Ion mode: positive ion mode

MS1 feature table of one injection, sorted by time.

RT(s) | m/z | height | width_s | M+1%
52 | 222.993 | 5.2e1 | 3 | -
54 | 264.023 | 9.7e1 | 5 | -
54 | 265.020 | 8.0e1 | 5 | -
55 | 120.061 | 3.8e1 | 5 | -
55 | 432.172 | 9.2e1 | 4 | -
56 | 783.213 | 9.5e1 | 3 | -
56 | 364.070 | 8.4e1 | 3 | -
56 | 106.052 | 4.4e1 | 5 | -
56 | 514.126 | 4.3e1 | 4 | -
56 | 1749.960 | 7.2e1 | 3 | -
57 | 448.169 | 1.0e2 | 3 | -
57 | 1067.320 | 5.0e1 | 5 | -
57 | 475.167 | 3.4e1 | 4 | -
57 | 832.292 | 2.4e1 | 4 | -
57 | 738.146 | 7.2e1 | 12 | -
57 | 739.163 | 6.9e1 | 4 | -
58 | 1201.234 | 9.7e1 | 6 | -
58 | 1581.273 | 6.1e1 | 5 | 51
58 | 185.013 | 4.7e1 | 2 | -
59 | 280.949 | 7.0e1 | 4 | -
59 | 175.124 | 4.6e1 | 7 | -
59 | 174.893 | 3.1e1 | 3 | -
59 | 860.101 | 4.5e1 | 5 | -
59 | 806.204 | 2.1e1 | 4 | -
59 | 708.234 | 2.0e1 | 3 | -
60 | 799.126 | 7.2e1 | 4 | -
60 | 123.046 | 7.2e1 | 11 | -
60 | 1240.172 | 4.0e1 | 5 | -
60 | 897.066 | 3.5e1 | 5 | -
60 | 182.083 | 1.9e1 | 4 | -
61 | 102.052 | 2.6e1 | 6 | -
61 | 489.187 | 6.0e1 | 7 | -
62 | 805.183 | 6.7e1 | 4 | -
62 | 776.116 | 6.0e1 | 5 | -
62 | 141.964 | 1.6e1 | 7 | -
62 | 705.063 | 1.3e1 | 4 | -
62 | 613.151 | 1.2e1 | 4 | -
63 | 739.151 | 6.0e1 | 6 | -
63 | 145.056 | 4.2e1 | 5 | -
63 | 414.049 | 2.5e1 | 7 | -
63 | 576.096 | 5.8e1 | 4 | -
63 | 354.099 | 3.0e1 | 7 | -
63 | 553.054 | 2.0e1 | 5 | -
63 | 1216.194 | 1.8e1 | 5 | -
64 | 396.032 | 7.5e1 | 7 | -
64 | 157.014 | 2.7e1 | 4 | -
64 | 874.052 | 2.2e1 | 4 | -
64 | 105.113 | 1.7e1 | 4 | -
64 | 806.187 | 2.0e1 | 4 | -
64 | 456.067 | 1.0e1 | 7 | -
65 | 133.056 | 1.5e1 | 3 | -
65 | 205.961 | 1.2e1 | 4 | -
66 | 189.040 | 2.2e1 | 4 | -
66 | 138.051 | 2.0e1 | 8 | -
66 | 128.955 | 1.3e1 | 4 | -
66 | 131.066 | 8.2e0 | 4 | -
67 | 1241.151 | 7.1e0 | 3 | -
68 | 897.020 | 1.0e1 | 3 | -
68 | 275.998 | 4.5e1 | 3 | -
68 | 229.035 | 6.1e0 | 5 | -
69 | 101.028 | 7.9e0 | 5 | -
70 | 305.997 | 1.7e1 | 5 | -
71 | 130.052 | 8.2e1 | 15 | -
71 | 147.074 | 5.3e1 | 4 | -
71 | 434.999 | 1.5e1 | 3 | -
71 | 365.112 | 1.0e2 | 4 | -
71 | 165.060 | 5.2e1 | 5 | -
71 | 739.136 | 2.6e1 | 4 | -
71 | 138.057 | 2.0e1 | 6 | -
72 | 439.004 | 1.1e1 | 4 | -
72 | 543.121 | 7.7e1 | 5 | -
72 | 123.046 | 4.5e1 | 5 | -
72 | 451.996 | 1.3e1 | 4 | -
73 | 141.958 | 2.4e1 | 3 | -
73 | 486.019 | 8.1e0 | 4 | -
73 | 489.232 | 9.1e0 | 4 | -
74 | 516.995 | 2.2e1 | 3 | -
74 | 589.047 | 2.0e1 | 6 | -
75 | 365.102 | 9.1e1 | 5 | -
75 | 495.012 | 3.4e1 | 5 | -
75 | 113.963 | 1.5e1 | 7 | -
77 | 275.997 | 7.3e1 | 3 | -
77 | 157.014 | 4.2e1 | 12 | -
77 | 139.009 | 2.4e1 | 4 | -
77 | 384.078 | 1.3e1 | 5 | -
78 | 133.060 | 1.4e1 | 6 | -
79 | 152.058 | 5.7e1 | 3 | -
79 | 163.055 | 9.1e0 | 4 | -
79 | 308.090 | 4.6e1 | 4 | -
79 | 101.022 | 2.7e1 | 4 | -
80 | 136.063 | 9.5e1 | 2 | -
80 | 115.041 | 2.9e1 | 7 | -
80 | 171.033 | 1.2e1 | 5 | -
80 | 403.013 | 8.1e0 | 5 | -
80 | 145.053 | 1.9e1 | 3 | -
81 | 113.030 | 1.4e1 | 3 | -
82 | 602.051 | 5.3e0 | 3 | -
82 | 148.063 | 5.9e1 | 7 | -
82 | 165.058 | 4.8e1 | 7 | -
82 | 129.018 | 4.4e1 | 8 | -
82 | 202.956 | 9.1e0 | 4 | -
83 | 123.047 | 4.2e1 | 4 | -
83 | 113.964 | 1.9e1 | 8 | -
83 | 166.054 | 1.1e1 | 6 | -
85 | 276.107 | 5.1e0 | 3 | -
85 | 104.052 | 5.8e1 | 6 | -
85 | 165.054 | 4.9e1 | 3 | -
85 | 310.087 | 8.1e0 | 4 | -
86 | 147.072 | 2.7e1 | 7 | -
86 | 145.041 | 1.5e1 | 5 | -
86 | 106.044 | 7.3e0 | 5 | -
87 | 308.092 | 9.6e1 | 6 | -
87 | 349.065 | 1.8e1 | 3 | -
87 | 305.980 | 1.8e1 | 6 | -
87 | 109.026 | 6.1e0 | 4 | -
88 | 189.040 | 3.5e1 | 8 | -
88 | 170.010 | 1.1e1 | 5 | -
88 | 106.050 | 1.1e1 | 5 | -
89 | 102.053 | 1.1e1 | 6 | -
89 | 113.025 | 6.3e1 | 4 | -
89 | 449.976 | 5.7e1 | 5 | -
89 | 143.037 | 5.5e1 | 4 | -
89 | 130.047 | 5.3e1 | 6 | -
89 | 141.023 | 3.7e1 | 5 | -
90 | 125.027 | 3.6e1 | 6 | -
90 | 115.040 | 2.2e1 | 6 | -
91 | 589.069 | 4.0e1 | 4 | -
91 | 392.962 | 1.6e1 | 6 | -
91 | 120.072 | 1.2e1 | 5 | -
91 | 157.019 | 6.5e1 | 5 | -
91 | 111.010 | 6.4e1 | 5 | -
91 | 175.022 | 2.4e1 | 5 | -
91 | 171.030 | 8.7e0 | 2 | -
92 | 406.147 | 4.9e1 | 4 | -
92 | 365.102 | 3.2e1 | 10 | -
92 | 201.967 | 2.3e1 | 6 | -
92 | 145.057 | 1.4e1 | 4 | -
93 | 116.079 | 1.1e1 | 6 | -
93 | 336.974 | 7.5e0 | 4 | -
93 | 277.029 | 4.3e1 | 5 | -
93 | 116.068 | 1.3e1 | 9 | -
94 | 263.018 | 2.0e1 | 3 | -
94 | 738.121 | 6.1e0 | 4 | -
94 | 102.089 | 7.8e0 | 2 | -
94 | 120.063 | 6.1e0 | 4 | -
94 | 106.046 | 4.1e0 | 4 | -
95 | 143.033 | 1.3e1 | 6 | -
95 | 256.130 | 2.8e1 | 5 | -
95 | 346.110 | 2.0e1 | 4 | -
95 | 143.956 | 1.3e1 | 4 | -
95 | 397.050 | 1.3e1 | 5 | -
96 | 739.208 | 3.0e0 | 3 | -
96 | 113.963 | 2.4e1 | 3 | -
96 | 182.972 | 5.1e0 | 4 | -
97 | 124.053 | 2.6e1 | 3 | -
97 | 127.042 | 2.4e1 | 7 | -
97 | 156.955 | 3.0e0 | 2 | -
97 | 211.960 | 1.3e1 | 5 | -
97 | 115.031 | 7.1e0 | 6 | -
97 | 117.944 | 6.1e0 | 7 | -
98 | 588.027 | 9.1e0 | 4 | -
98 | 169.013 | 9.1e0 | 4 | -
98 | 179.051 | 4.1e0 | 4 | -
99 | 170.089 | 2.1e1 | 5 | -
99 | 138.066 | 5.1e0 | 4 | -
99 | 263.963 | 1.3e1 | 5 | -
100 | 157.027 | 1.6e1 | 4 | -
100 | 182.982 | 6.1e0 | 6 | -
100 | 128.043 | 4.2e0 | 5 | -
101 | 152.064 | 1.1e1 | 5 | -
101 | 139.966 | 5.1e0 | 3 | -
101 | 382.100 | 8.1e0 | 5 | -
102 | 158.968 | 3.8e1 | 5 | -
102 | 645.157 | 8.1e0 | 5 | -
102 | 128.951 | 2.9e1 | 6 | -
103 | 113.970 | 1.9e1 | 3 | -
103 | 136.075 | 1.8e1 | 4 | -
103 | 525.183 | 1.5e1 | 8 | -
104 | 127.034 | 1.8e1 | 10 | -
104 | 119.046 | 7.1e0 | 4 | -
104 | 118.942 | 5.1e0 | 7 | -
104 | 675.062 | 5.1e0 | 6 | -
105 | 141.963 | 4.9e1 | 5 | -
105 | 143.960 | 1.5e1 | 4 | -
105 | 183.082 | 1.1e1 | 3 | -
106 | 104.104 | 2.3e1 | 12 | -
107 | 189.036 | 8.1e0 | 3 | -
107 | 101.016 | 5.6e0 | 6 | -
108 | 364.060 | 1.6e1 | 4 | -
108 | 143.956 | 1.0e1 | 4 | -
108 | 697.080 | 5.4e1 | 3 | -
108 | 313.575 | 4.0e1 | 3 | -
108 | 290.570 | 3.8e1 | 3 | -
109 | 741.146 | 2.2e1 | 5 | -
110 | 130.968 | 3.1e1 | 6 | -
110 | 113.035 | 1.1e2 | 3 | -
111 | 115.043 | 9.8e0 | 5 | -
112 | 524.199 | 8.3e1 | 3 | -
112 | 166.064 | 7.4e1 | 5 | -
112 | 201.996 | 1.6e1 | 2 | -
